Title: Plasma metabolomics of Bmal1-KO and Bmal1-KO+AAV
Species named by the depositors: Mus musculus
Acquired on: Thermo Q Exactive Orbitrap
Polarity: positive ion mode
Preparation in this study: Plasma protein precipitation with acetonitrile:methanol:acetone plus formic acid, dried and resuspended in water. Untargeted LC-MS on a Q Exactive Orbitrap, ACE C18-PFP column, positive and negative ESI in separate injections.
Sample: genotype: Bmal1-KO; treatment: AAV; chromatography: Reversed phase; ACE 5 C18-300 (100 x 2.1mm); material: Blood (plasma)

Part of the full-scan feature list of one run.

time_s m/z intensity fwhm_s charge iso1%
159 170.058 2.6e5 5 - -
159 83.061 2.5e5 13 - -
159 135.080 1.6e5 221 - -
159 81.521 1.6e5 3 - -
160 137.118 9.4e5 5 - -
160 75.031 4.4e5 2 - -
160 149.023 2.1e5 2 - -
160 285.178 3.1e5 4 - -
160 73.029 2.6e5 5 - -
160 90.110 1.4e5 4 - -
160 176.065 6.2e5 6 - -
160 129.091 1.9e5 1 - -
160 88.103 1.5e5 3 - -
160 139.963 1.8e5 163 - -
161 432.236 1.7e5 4 - -
161 75.031 3.0e5 2 - -
161 70.013 2.9e5 8 - -
161 116.071 1.9e5 220 - -
161 139.003 1.5e5 4 - -
161 115.112 2.6e5 308 - -
161 132.246 1.3e5 3 - -
162 216.054 1.8e5 3 - -
162 127.112 4.0e5 387 - -
162 135.109 2.1e5 4 - -
162 213.037 1.8e5 4 - -
162 183.080 1.5e5 49 - -
162 203.052 1.4e5 6 - -
162 253.179 1.4e5 220 - -
162 140.126 1.4e5 2 - -
162 132.034 1.3e5 2 - -
162 119.085 1.3e5 22 - -
162 79.018 8.7e5 2 - -
162 99.081 4.2e5 406 - -
162 136.021 1.6e5 221 - -
162 131.943 2.0e5 2 - -
162 90.526 8.1e5 1 - -
162 143.034 1.4e5 4 - -
163 132.258 1.6e5 3 - -
163 135.117 1.6e5 219 - -
163 173.044 1.2e5 3 - -
163 132.062 1.1e6 2 - -
163 123.117 2.4e5 309 - -
163 87.044 8.0e5 52 - -
163 257.146 4.5e5 6 - -
163 191.054 2.3e5 4 - -
164 91.114 8.1e5 2 - -
164 70.013 2.2e5 1 - -
164 81.070 2.8e5 217 - -
168 166.072 7.3e5 4 1 5
168 288.154 4.2e5 6 1 16
169 190.016 6.7e5 4 1 7
169 110.060 6.6e5 4 1 6
169 167.033 1.3e5 1 - -
172 209.053 4.7e5 4 1 8
172 130.086 1.2e5 9 - -
174 144.102 3.9e5 6 1 8
174 276.143 2.6e5 6 - -
178 143.118 4.8e5 6 - -
178 126.091 1.7e5 6 - -
178 162.967 1.4e5 52 - -
182 84.081 7.1e5 49 - -
182 221.095 1.6e5 4 - -
183 171.534 7.2e5 5 2 13
183 229.087 2.1e5 7 - -
183 283.032 2.3e5 4 - -
183 511.128 1.6e5 3 1 20
183 329.028 1.4e5 6 - -
183 343.993 1.3e5 5 - -
183 133.049 6.6e5 5 1 6
183 264.050 2.0e5 4 - -
186 258.108 1.3e5 5 - -
187 322.106 1.4e5 4 - -
188 162.058 8.0e5 5 - -
189 304.102 1.6e5 4 1 13
189 309.057 2.5e5 5 1 16
189 159.028 1.3e5 5 - -
190 288.155 9.0e5 5 1 14
190 146.117 1.2e5 6 - -
192 276.143 3.9e5 6 1 13
192 202.118 2.2e5 14 1 8
193 191.102 1.5e5 5 - -
193 140.034 8.9e5 5 1 7
193 163.060 1.2e5 30 - -
193 127.039 3.3e5 8 1 8
194 129.066 3.2e5 4 1 6
194 185.042 2.5e5 5 - -
195 188.055 1.5e5 4 - -
195 151.039 1.5e5 4 - -
198 161.969 2.5e5 192 - -
199 240.108 3.4e5 5 - -
199 145.049 2.7e5 12 1 7
201 162.058 2.1e5 5 - -
203 97.008 2.1e5 51 - -
204 83.022 2.8e5 30 - -
204 129.052 1.3e5 50 - -
204 225.086 1.3e5 5 - -
206 128.019 1.1e6 197 - -
206 185.092 1.3e5 5 - -
208 153.054 1.8e5 49 - -
208 148.039 1.9e5 11 - -
209 181.035 1.6e5 5 - -
210 238.093 1.3e5 5 - -
212 127.050 2.2e5 4 - -
212 167.070 1.9e5 6 - -
212 257.146 2.9e5 3 1 9
213 88.024 1.1e6 50 - -
213 344.133 2.8e5 6 1 20
214 106.992 2.1e5 187 - -
214 169.122 2.2e5 218 - -
214 141.071 1.6e5 8 - -
214 86.993 1.4e5 181 - -
215 70.013 2.6e5 4 - -
215 226.044 2.1e5 6 - -
215 143.143 1.2e5 190 - -
215 210.083 6.4e5 4 - -
215 121.065 5.2e5 41 - -
215 125.069 1.3e5 5 - -
215 385.136 2.9e5 4 1 27
215 129.064 2.5e5 5 - -
215 187.097 2.8e5 5 - -
215 144.956 1.9e5 77 - -
216 196.057 2.5e5 4 - -
216 77.039 2.3e5 4 - -
216 201.123 1.5e5 4 - -
216 158.070 1.3e5 3 - -
216 153.064 1.2e5 4 - -
216 226.056 1.2e5 4 - -
216 83.061 2.7e5 8 - -
216 129.055 1.6e5 3 - -
216 363.154 5.6e5 4 1 23
216 266.033 1.6e5 6 - -
217 110.009 5.6e5 117 - -
217 124.047 3.6e5 5 - -
217 109.065 1.7e5 182 - -
217 134.987 1.5e5 182 - -
217 131.107 1.2e5 189 - -
217 186.956 3.3e5 237 - -
217 137.060 2.2e5 202 - -
218 223.063 1.5e5 193 - -
218 160.108 2.7e5 5 - -
218 129.055 2.4e5 5 - -
218 171.148 2.5e5 12 - -
218 186.112 1.4e5 6 - -
219 156.042 9.0e5 71 - -
219 184.985 2.9e5 213 - -
219 121.101 1.4e5 218 - -
220 139.982 3.5e5 223 - -
220 257.146 2.9e5 5 1 11
224 160.096 1.9e5 5 - -
225 255.097 3.0e5 5 - -
226 146.081 1.3e5 7 - -
227 131.070 1.9e5 6 - -
227 148.096 1.3e5 6 - -
231 113.024 2.2e5 21 - -
233 282.119 6.9e5 5 1 11
233 267.097 4.2e5 6 1 13
239 243.061 1.3e5 10 - -
241 204.134 3.3e5 6 1 8
243 111.044 2.0e5 43 - -
244 169.047 4.1e5 10 - -
244 221.092 2.0e5 6 - -
247 144.065 4.8e5 7 1 6
250 129.020 1.4e5 194 - -
252 357.139 3.4e5 7 1 16
253 204.134 5.8e5 6 1 9
258 83.022 2.9e5 71 - -
263 141.052 4.7e5 6 - -
264 262.037 1.6e5 6 - -
266 126.066 2.3e5 6 - -
277 168.063 9.3e5 7 1 7
277 76.040 2.8e5 7 - -
277 130.017 1.7e5 190 - -
279 196.154 4.5e5 6 - -
279 151.096 4.4e5 6 1 7
279 213.123 1.4e5 11 - -
280 200.972 1.9e5 185 - -
280 240.035 2.1e5 6 1 8
287 257.146 1.9e5 6 - -
288 113.035 9.5e5 6 - -
288 251.063 6.1e5 6 - -
288 144.065 4.5e5 7 - -
288 166.047 1.6e5 6 - -
288 81.034 1.3e5 6 - -
289 117.055 5.0e5 8 - -
289 83.086 1.5e5 147 - -
290 88.024 1.0e6 163 - -
290 135.945 3.1e5 131 - -
290 226.104 7.9e5 13 1 10
290 343.183 1.9e5 12 - -
291 429.220 3.9e5 7 - -
291 167.031 1.4e5 15 - -
293 407.238 1.2e5 6 - -
293 85.029 3.9e5 22 - -
294 128.951 3.8e5 239 - -
294 204.203 1.4e5 3 - -
296 84.960 3.8e5 186 - -
298 116.966 1.4e5 128 - -
299 220.182 1.9e5 221 - -
303 155.031 2.4e5 6 - -
303 115.039 5.2e5 7 - -
303 154.086 2.6e5 7 - -
304 87.044 6.5e5 162 1 5
311 219.133 4.0e5 11 1 11
312 105.003 2.6e5 181 - -
314 148.977 6.7e5 217 - -
314 125.002 2.2e5 183 - -
317 73.065 3.0e5 135 1 6
318 141.052 2.1e5 6 - -
319 175.047 4.4e5 8 1 8
322 97.008 2.1e5 130 - -
325 129.052 1.5e5 74 - -
334 143.997 3.5e5 208 - -
336 102.970 2.6e5 182 - -
336 176.972 3.9e5 214 - -
338 154.069 1.5e5 9 - -
340 154.050 1.7e5 10 - -
340 191.021 3.9e5 11 1 7
342 141.052 1.7e5 6 - -
345 112.051 1.5e5 6 - -
345 201.073 1.9e5 6 - -
347 161.080 1.4e5 7 - -
353 242.149 3.8e5 4 1 11
353 148.018 2.0e5 88 - -
353 184.060 4.7e5 4 1 8
355 122.019 1.5e5 218 - -
355 182.985 5.1e5 256 - -
355 185.116 1.4e5 7 - -
356 244.165 3.1e5 3 1 12
358 248.148 7.0e5 3 1 11
358 101.060 1.1e6 7 1 6
360 199.107 1.4e5 3 - -
360 224.127 3.7e5 9 1 13
360 102.092 1.4e5 164 - -
362 190.107 2.3e5 4 - -
363 137.046 3.9e5 3 1 6
364 255.097 4.2e5 4 1 11
365 169.133 6.3e5 5 - -
365 202.180 2.3e5 3 1 10
366 120.024 5.7e5 130 - -
366 146.117 1.5e5 3 - -
367 174.123 7.9e5 2 1 8
367 244.165 1.6e5 2 - -
367 326.086 7.0e5 3 1 15
367 199.071 4.7e5 3 1 9
367 150.055 1.7e5 3 - -
368 311.207 1.4e5 2 1 14
368 100.076 1.3e5 8 - -
371 353.133 1.4e5 3 1 22
372 248.148 7.8e5 3 1 12
372 278.124 1.6e5 3 - -
372 153.040 4.2e5 2 1 5
373 183.112 2.9e5 2 1 9
373 203.052 5.3e5 1 - -
373 104.107 1.3e5 1 - -
373 89.108 1.4e5 34 - -
374 330.059 4.4e5 2 1 12
375 241.154 6.4e5 4 1 14
375 178.053 8.8e5 3 1 7
375 157.083 2.6e5 4 1 8
375 200.035 2.1e5 3 1 7
375 152.034 1.6e5 3 - -
375 172.096 1.4e5 3 - -
377 115.039 3.0e5 5 1 5
377 345.176 1.9e5 2 1 15
377 199.987 1.9e5 26 - -
377 203.048 1.5e5 3 - -
379 82.538 1.1e6 260 - -
379 102.034 7.7e5 4 - -
379 94.045 4.7e5 4 - -
379 81.521 1.6e5 28 - -
379 111.039 1.4e5 2 - -
379 111.020 1.3e5 16 - -
379 91.028 1.3e5 37 - -
379 162.998 1.8e5 117 - -
379 159.065 1.3e5 218 - -
379 79.054 2.6e5 1 - -
380 257.146 3.5e5 6 - -
380 102.013 1.6e5 5 - -
380 161.598 1.3e5 2 - -
380 250.038 2.5e5 4 - -
380 84.081 7.9e5 169 - -
380 183.080 1.6e5 18 - -
380 93.070 1.4e5 2 - -
380 127.075 2.7e5 1 - -
380 190.085 2.1e5 4 - -
380 279.158 2.1e5 220 - -
380 77.039 1.0e6 2 1 5
380 83.536 2.2e5 28 - -
380 119.073 1.7e5 3 - -
380 173.102 1.7e5 3 - -
381 194.088 9.2e5 2 - -
381 121.078 6.0e5 3 - -
381 125.097 5.2e5 3 - -
381 79.054 5.0e5 3 - -
381 109.074 3.8e5 3 - -
381 331.163 2.8e5 1 - -
381 397.109 2.1e5 1 - -
381 78.046 1.6e5 3 - -
381 91.054 1.1e6 3 - -
381 155.080 5.8e5 3 - -
381 148.076 3.9e5 3 - -
381 104.062 3.8e5 3 - -
381 118.065 3.0e5 3 - -
381 137.069 2.3e5 2 - -
381 584.169 2.2e5 3 - -
381 105.070 1.6e5 3 - -
381 210.049 1.1e6 3 - -
381 174.148 6.6e5 4 - -
381 230.157 2.0e5 1 - -
382 77.039 9.4e5 1 - -
382 74.024 2.1e5 3 - -
382 174.110 2.0e5 3 - -
382 196.130 1.3e5 2 - -
382 156.966 1.6e5 181 - -
382 130.008 4.9e5 107 - -
382 70.013 4.2e5 4 - -
382 111.039 1.3e5 1 - -
383 79.054 2.5e5 1 - -
383 293.073 4.3e5 2 - -
383 309.046 1.2e5 2 - -
383 271.091 2.6e5 2 - -
383 113.964 3.7e5 110 - -
383 156.138 1.7e5 4 - -
384 158.003 6.8e5 125 1 4
384 120.115 1.3e5 1 - -
384 83.038 1.3e5 86 - -
384 325.088 5.7e5 3 1 18
384 341.062 2.0e5 2 1 16
384 141.054 4.3e5 3 1 9
384 134.060 1.2e5 3 - -
385 238.070 1.3e5 3 - -
385 108.081 1.0e6 4 1 8
385 188.091 1.4e5 3 - -
386 169.097 3.7e5 3 1 7
386 342.117 3.5e5 2 1 19
386 359.144 2.4e5 2 1 16
386 364.099 1.8e5 2 1 18
387 328.138 7.4e5 4 1 17
387 212.091 3.6e5 3 1 12
387 310.127 1.2e5 6 - -
389 128.107 2.1e5 3 1 8
390 222.079 3.0e5 3 1 8
390 178.089 2.9e5 3 1 8
390 113.035 1.6e5 3 - -
392 203.052 1.7e5 1 - -
393 146.117 2.4e5 6 - -
393 148.018 1.5e5 85 - -
393 153.040 1.3e5 2 - -
395 192.065 1.1e6 3 1 10
395 116.071 3.9e5 5 - -
395 123.080 3.9e5 12 - -
395 217.081 3.6e5 3 - -
395 157.083 3.5e5 9 1 6
395 104.107 3.2e5 1 - -
395 136.076 2.7e5 3 1 7
395 215.138 5.1e5 5 1 10
396 231.133 2.4e5 3 1 11
396 160.096 6.7e5 3 1 6
396 100.076 3.3e5 3 1 6
396 132.102 2.4e5 3 - -
396 182.078 2.3e5 3 - -
397 219.026 4.2e5 3 - -
397 112.896 3.7e5 1 - -
397 104.107 3.3e5 3 - -
397 96.922 2.1e5 1 - -
397 114.893 1.8e5 1 - -
397 143.070 1.2e5 4 - -
398 140.107 6.7e5 7 1 8
398 153.040 4.8e5 2 1 6
398 285.082 4.0e5 2 1 12
398 194.117 8.1e5 15 - -
398 313.139 1.4e5 3 - -
398 166.122 1.2e5 15 - -
399 158.081 2.2e5 3 - -
400 185.128 3.6e5 3 1 10
400 275.032 2.4e5 4 1 8
400 144.102 1.8e5 3 - -
401 271.074 1.2e5 10 - -
402 303.070 2.1e5 2 1 13
402 185.116 1.2e5 17 - -
402 338.086 2.0e5 2 1 19
403 265.079 9.6e5 2 1 11
403 117.055 5.6e5 2 1 5
403 243.096 3.1e5 2 1 15
403 99.044 2.7e5 43 - -
403 170.544 2.6e5 2 2 14
403 284.146 2.0e5 2 - -
403 262.164 1.0e6 2 1 14
403 150.049 1.5e5 3 - -
403 159.054 2.0e5 2 - -
403 212.073 1.3e5 2 - -
403 88.024 5.4e5 76 - -
404 145.086 1.7e5 3 - -
404 240.120 4.2e5 3 1 12
404 257.146 1.8e5 5 - -
404 166.049 1.0e6 3 1 9
404 206.042 2.0e5 2 - -
404 302.170 1.6e5 2 1 16
405 221.091 4.2e5 3 1 12
405 300.118 1.8e5 4 - -
